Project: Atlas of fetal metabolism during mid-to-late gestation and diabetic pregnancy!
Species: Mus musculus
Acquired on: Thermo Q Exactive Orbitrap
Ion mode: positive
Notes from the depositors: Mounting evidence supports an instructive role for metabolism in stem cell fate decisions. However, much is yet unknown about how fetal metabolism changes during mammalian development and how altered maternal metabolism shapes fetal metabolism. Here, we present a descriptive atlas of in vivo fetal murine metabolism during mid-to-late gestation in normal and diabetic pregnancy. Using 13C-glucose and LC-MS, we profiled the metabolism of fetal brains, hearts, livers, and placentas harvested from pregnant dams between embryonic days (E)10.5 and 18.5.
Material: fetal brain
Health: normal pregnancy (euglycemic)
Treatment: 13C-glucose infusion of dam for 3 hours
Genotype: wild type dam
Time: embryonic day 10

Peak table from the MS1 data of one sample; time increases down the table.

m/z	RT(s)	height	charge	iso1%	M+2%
365.1050	504	3.8e4	-	-	-
111.0555	504	3.8e4	-	-	-
112.0508	504	2.6e4	-	-	-
324.1493	504	2.1e4	-	-	-
156.0500	504	2.1e4	-	-	-
156.0245	507	9.5e4	-	-	-
431.0719	507	8.4e4	-	-	-
340.0272	507	8.0e4	-	-	-
172.0717	507	7.0e4	-	-	-
373.1112	507	5.9e4	-	-	-
156.1296	507	5.5e4	-	-	-
356.0863	507	4.6e4	-	-	-
186.1603	507	4.6e4	-	-	-
212.1174	507	3.4e4	-	-	-
359.0958	507	3.1e4	-	-	-
312.0018	507	2.7e4	-	-	-
261.9390	507	2.1e4	-	-	-
262.1646	507	1.9e4	-	-	-
288.0644	507	1.9e4	-	-	-
212.1776	510	1.4e5	-	-	-
263.0491	510	6.7e4	-	-	-
606.1444	510	6.0e4	-	-	-
384.0559	510	5.3e4	-	-	-
455.0749	510	4.9e4	-	-	-
164.0552	510	4.6e4	-	-	-
249.9985	510	3.5e4	-	-	-
316.0650	510	1.7e4	-	-	-
445.0602	513	2.2e5	-	-	-
212.1287	513	2.1e5	-	-	-
212.0839	513	1.9e5	-	-	-
212.0770	513	1.7e5	-	-	-
216.0141	513	1.2e5	-	-	-
656.0967	513	1.1e5	-	-	-
845.1496	513	1.1e5	-	-	-
212.1048	513	9.7e4	-	-	-
227.2227	513	8.7e4	-	-	-
212.0572	513	7.9e4	-	-	-
204.1229	513	7.3e4	-	-	-
325.0425	513	5.6e4	-	-	-
212.0006	513	5.4e4	-	-	-
867.1312	513	4.7e4	-	-	-
212.1089	513	4.2e4	-	-	-
631.1346	513	3.9e4	1	42	-
132.1019	513	3.6e4	-	-	-
166.1073	513	2.4e4	-	-	-
191.1104	513	2.4e4	-	-	-
138.0554	513	2.3e4	-	-	-
432.2371	513	2.3e4	-	-	-
442.1845	513	2.1e4	-	-	-
505.0268	513	2.1e4	-	-	-
171.1379	513	2.1e4	-	-	-
210.0606	513	2.1e4	-	-	-
210.1066	513	2.0e4	-	-	-
246.1332	513	1.9e4	-	-	-
284.2943	513	1.8e4	-	-	-
259.1132	513	1.6e4	-	-	-
180.1592	513	1.5e4	-	-	-
143.0395	513	1.5e4	-	-	-
244.1901	513	1.4e4	-	-	-
89.0714	513	1.4e4	-	-	-
235.1172	513	1.2e4	-	-	-
186.1236	513	1.2e4	-	-	-
213.0400	516	1.9e5	-	-	-
819.1235	516	1.8e5	1	34	20
204.0865	516	1.7e5	-	-	-
168.0289	516	1.4e5	-	-	-
483.0449	516	1.1e5	-	-	-
611.0977	516	1.0e5	1	62	-
315.1059	516	9.8e4	-	-	-
215.0940	516	8.2e4	-	-	-
614.1079	516	7.6e4	1	41	29
519.1259	516	7.0e4	-	-	-
613.1046	516	6.3e4	-	-	-
639.0718	516	5.9e4	-	-	-
195.0163	516	5.6e4	-	-	-
162.1122	516	5.6e4	-	-	-
616.1762	516	5.3e4	1	39	-
628.1251	516	5.1e4	1	46	61
260.0528	516	4.2e4	-	-	-
615.1528	516	4.0e4	-	-	-
156.0571	516	3.7e4	-	-	-
188.1280	516	3.7e4	-	-	-
195.0877	516	3.6e4	-	-	-
382.1479	516	3.5e4	-	-	-
228.1956	516	3.5e4	-	-	-
431.0460	516	3.3e4	1	42	-
192.1594	516	3.1e4	-	-	-
176.0664	516	3.0e4	-	-	-
676.0691	516	2.8e4	-	-	-
237.1957	516	2.7e4	-	-	-
841.1046	516	2.5e4	-	-	-
634.1661	516	2.4e4	-	-	-
168.0688	516	2.4e4	-	-	-
825.1431	516	2.3e4	-	-	-
823.1354	516	2.3e4	-	-	-
291.0163	516	2.2e4	-	-	-
470.1429	516	2.1e4	-	-	-
160.1332	516	1.9e4	-	-	-
255.0641	516	1.7e4	-	-	-
189.1133	516	1.7e4	-	-	-
536.0783	516	1.6e4	-	-	-
332.0424	516	1.5e4	-	-	-
212.0606	520	1.8e5	1	7	-
214.0986	520	1.5e5	-	-	-
191.0660	520	1.3e5	-	-	-
256.1650	520	1.1e5	-	-	-
212.1222	520	1.0e5	-	-	-
212.0808	520	8.5e4	-	-	-
212.0731	520	8.1e4	-	-	-
146.0269	520	6.1e4	-	-	-
212.1364	520	5.2e4	-	-	-
318.1290	520	3.4e4	-	-	-
275.0385	520	2.8e4	-	-	-
143.0814	520	2.6e4	-	-	-
142.0862	520	2.6e4	-	-	-
148.0335	520	2.4e4	-	-	-
433.0528	520	2.4e4	-	-	-
180.0866	520	2.2e4	-	-	-
171.0049	520	2.2e4	-	-	-
422.0353	520	2.2e4	-	-	-
257.0417	520	2.1e4	-	-	-
423.1821	520	2.1e4	-	-	-
824.1408	520	2.0e4	-	-	-
136.0968	520	2.0e4	-	-	-
248.1696	520	1.8e4	-	-	-
175.0824	520	1.8e4	-	-	-
156.1009	520	1.7e4	-	-	-
332.1848	520	1.5e4	-	-	-
129.0659	520	1.5e4	-	-	-
450.0179	520	1.4e4	-	-	-
235.0921	523	2.1e5	1	11	-
212.0865	523	1.3e5	-	-	-
564.0969	523	9.7e4	-	-	-
519.1780	523	4.1e4	-	-	-
630.0707	523	3.7e4	-	-	-
154.0442	523	3.3e4	-	-	-
237.9959	523	2.1e4	-	-	-
214.0140	523	2.1e4	-	-	-
173.0920	523	2.0e4	-	-	-
166.0973	523	1.6e4	-	-	-
183.1016	523	1.2e4	-	-	-
315.1578	526	2.1e5	1	12	-
375.0433	526	1.0e5	-	-	-
250.0506	526	8.0e4	-	-	-
257.1529	526	6.7e4	-	-	-
156.0983	526	5.6e4	-	-	-
413.0281	526	4.9e4	-	-	-
309.1650	526	4.5e4	-	-	-
313.1750	526	3.5e4	-	-	-
749.1066	526	3.4e4	-	-	-
382.1997	526	3.1e4	-	-	-
342.2017	526	2.4e4	-	-	-
284.1965	526	2.0e4	-	-	-
243.1371	526	1.6e4	-	-	-
189.1484	526	1.5e4	-	-	-
353.1134	529	2.2e5	-	-	-
276.1550	529	1.4e5	-	-	-
325.0918	529	1.3e5	-	-	-
305.0268	529	1.2e5	-	-	-
494.0804	529	1.2e5	-	-	-
220.0034	529	9.2e4	-	-	-
280.2630	529	9.1e4	1	22	-
141.9812	529	4.4e4	-	-	-
299.3050	529	4.2e4	-	-	-
171.0875	529	3.8e4	-	-	-
212.1092	529	3.7e4	-	-	-
256.2630	529	3.6e4	-	-	-
232.1402	529	3.6e4	-	-	-
327.0076	529	3.4e4	-	-	-
382.1337	529	2.9e4	-	-	-
569.0543	529	2.7e4	-	-	-
142.0439	529	2.5e4	-	-	-
252.1438	529	2.4e4	-	-	-
241.0486	529	1.9e4	-	-	-
376.3415	529	1.0e4	-	-	-
212.1051	532	9.2e4	-	-	-
268.1022	532	9.2e4	-	-	-
212.0631	532	8.9e4	-	-	-
122.0813	532	7.0e4	-	-	-
205.0347	532	4.6e4	-	-	-
179.9821	532	3.1e4	-	-	-
212.0775	532	2.4e4	-	-	-
141.1133	532	2.2e4	-	-	-
349.0539	532	1.7e4	-	-	-
212.0158	536	1.0e5	-	-	-
212.1312	536	7.4e4	-	-	-
221.0766	536	6.8e4	-	-	-
142.0713	536	5.9e4	-	-	-
261.9849	536	5.6e4	-	-	-
142.0080	536	5.0e4	-	-	-
457.9250	536	4.4e4	-	-	-
228.1227	536	3.5e4	-	-	-
142.0323	536	3.3e4	-	-	-
142.0460	536	2.9e4	-	-	-
142.0202	536	2.8e4	-	-	-
359.9612	536	2.6e4	-	-	-
212.1118	536	2.5e4	-	-	-
142.0314	536	2.4e4	-	-	-
224.1854	536	2.0e4	-	-	-
192.0498	536	1.9e4	-	-	-
